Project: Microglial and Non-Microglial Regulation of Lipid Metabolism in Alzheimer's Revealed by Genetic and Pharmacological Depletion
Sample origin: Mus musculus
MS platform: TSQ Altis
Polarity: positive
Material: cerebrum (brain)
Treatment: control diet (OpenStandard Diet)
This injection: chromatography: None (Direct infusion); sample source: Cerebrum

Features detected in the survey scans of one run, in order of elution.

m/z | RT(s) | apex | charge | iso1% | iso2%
894.2 | 41 | 2.5e5 | - | - | -
748.9 | 42 | 6.8e5 | - | - | -
690.6 | 42 | 3.4e5 | - | - | -
968.9 | 42 | 2.9e5 | - | - | -
889.4 | 42 | 2.8e5 | - | - | -
987.7 | 42 | 2.4e5 | - | - | -
961.9 | 42 | 2.4e5 | - | - | -
967.9 | 42 | 2.4e5 | - | - | -
732.0 | 43 | 4.4e5 | - | - | -
969.9 | 43 | 3.2e5 | 1 | 61 | -
890.4 | 43 | 3.1e5 | - | - | -
893.6 | 43 | 2.8e5 | - | - | -
936.7 | 43 | 2.7e5 | - | - | -
949.6 | 43 | 2.7e5 | - | - | -
930.9 | 43 | 2.6e5 | - | - | -
598.9 | 43 | 2.5e5 | - | - | -
904.5 | 43 | 2.5e5 | - | - | -
875.3 | 43 | 2.5e5 | - | - | -
719.8 | 44 | 3.1e5 | - | - | -
926.5 | 44 | 3.0e5 | 1 | 84 | -
714.5 | 44 | 2.8e5 | - | - | -
983.6 | 44 | 2.6e5 | - | - | -
885.1 | 44 | 2.6e5 | - | - | -
979.2 | 44 | 2.4e5 | - | - | -
907.1 | 44 | 2.4e5 | - | - | -
716.2 | 45 | 3.6e5 | - | - | -
865.9 | 45 | 2.9e5 | - | - | -
990.5 | 45 | 2.8e5 | - | - | -
822.6 | 46 | 7.7e5 | - | - | -
729.4 | 46 | 3.4e5 | - | - | -
958.9 | 46 | 3.1e5 | 1 | 80 | -
943.6 | 46 | 2.8e5 | - | - | -
939.6 | 46 | 2.7e5 | - | - | -
873.2 | 46 | 2.6e5 | - | - | -
877.4 | 46 | 2.6e5 | - | - | -
964.5 | 46 | 2.4e5 | - | - | -
730.6 | 47 | 8.3e5 | - | - | -
885.7 | 47 | 3.5e5 | - | - | -
969.3 | 47 | 3.2e5 | - | - | -
909.4 | 47 | 2.6e5 | - | - | -
915.8 | 48 | 3.0e5 | - | - | -
902.6 | 48 | 3.0e5 | - | - | -
904.1 | 48 | 2.8e5 | - | - | -
876.2 | 48 | 2.6e5 | - | - | -
712.0 | 49 | 3.8e5 | - | - | -
691.6 | 49 | 3.5e5 | - | - | -
719.0 | 49 | 3.2e5 | 1 | 69 | -
864.3 | 49 | 3.0e5 | - | - | -
944.2 | 49 | 2.8e5 | - | - | -
924.7 | 49 | 2.7e5 | 1 | 84 | -
956.8 | 49 | 2.5e5 | - | - | -
915.6 | 50 | 2.9e5 | - | - | -
933.7 | 50 | 2.9e5 | - | - | -
882.3 | 50 | 2.8e5 | - | - | -
868.2 | 50 | 2.7e5 | - | - | -
667.4 | 50 | 2.7e5 | - | - | -
691.3 | 51 | 3.7e5 | - | - | -
716.6 | 51 | 3.5e5 | - | - | -
929.7 | 51 | 3.2e5 | - | - | -
729.6 | 51 | 3.1e5 | - | - | -
962.4 | 51 | 2.8e5 | - | - | -
873.7 | 51 | 2.8e5 | - | - | -
954.1 | 51 | 2.5e5 | - | - | -
717.5 | 52 | 4.0e5 | - | - | -
934.4 | 52 | 3.1e5 | 1 | 73 | -
601.6 | 52 | 2.8e5 | - | - | -
974.0 | 52 | 2.8e5 | - | - | -
870.0 | 52 | 2.7e5 | - | - | -
859.2 | 52 | 2.5e5 | - | - | -
750.6 | 53 | 9.4e5 | - | - | -
897.2 | 53 | 3.7e5 | - | - | -
690.6 | 53 | 3.3e5 | - | - | -
950.8 | 53 | 2.4e5 | - | - | -
912.5 | 54 | 3.0e5 | - | - | -
971.0 | 54 | 2.9e5 | - | - | -
729.1 | 54 | 2.7e5 | - | - | -
968.4 | 54 | 2.5e5 | - | - | -
924.3 | 54 | 2.5e5 | - | - | -
825.7 | 55 | 3.8e5 | - | - | -
688.4 | 55 | 3.2e5 | - | - | -
912.8 | 55 | 3.0e5 | - | - | -
895.9 | 55 | 2.8e5 | - | - | -
973.4 | 55 | 2.5e5 | - | - | -
749.3 | 56 | 1.1e6 | - | - | -
687.9 | 56 | 3.1e5 | - | - | -
925.4 | 56 | 2.6e5 | - | - | -
859.8 | 56 | 2.4e5 | - | - | -
746.7 | 57 | 1.3e6 | - | - | -
866.6 | 57 | 3.2e5 | - | - | -
970.5 | 57 | 3.2e5 | - | - | -
654.7 | 57 | 2.8e5 | - | - | -
861.1 | 57 | 2.8e5 | - | - | -
931.6 | 57 | 2.5e5 | - | - | -
891.8 | 57 | 2.5e5 | - | - | -
830.1 | 58 | 4.2e5 | - | - | -
826.3 | 58 | 3.8e5 | - | - | -
728.0 | 58 | 3.0e5 | - | - | -
960.7 | 58 | 2.9e5 | - | - | -
917.9 | 58 | 2.4e5 | - | - | -
688.8 | 59 | 3.1e5 | - | - | -
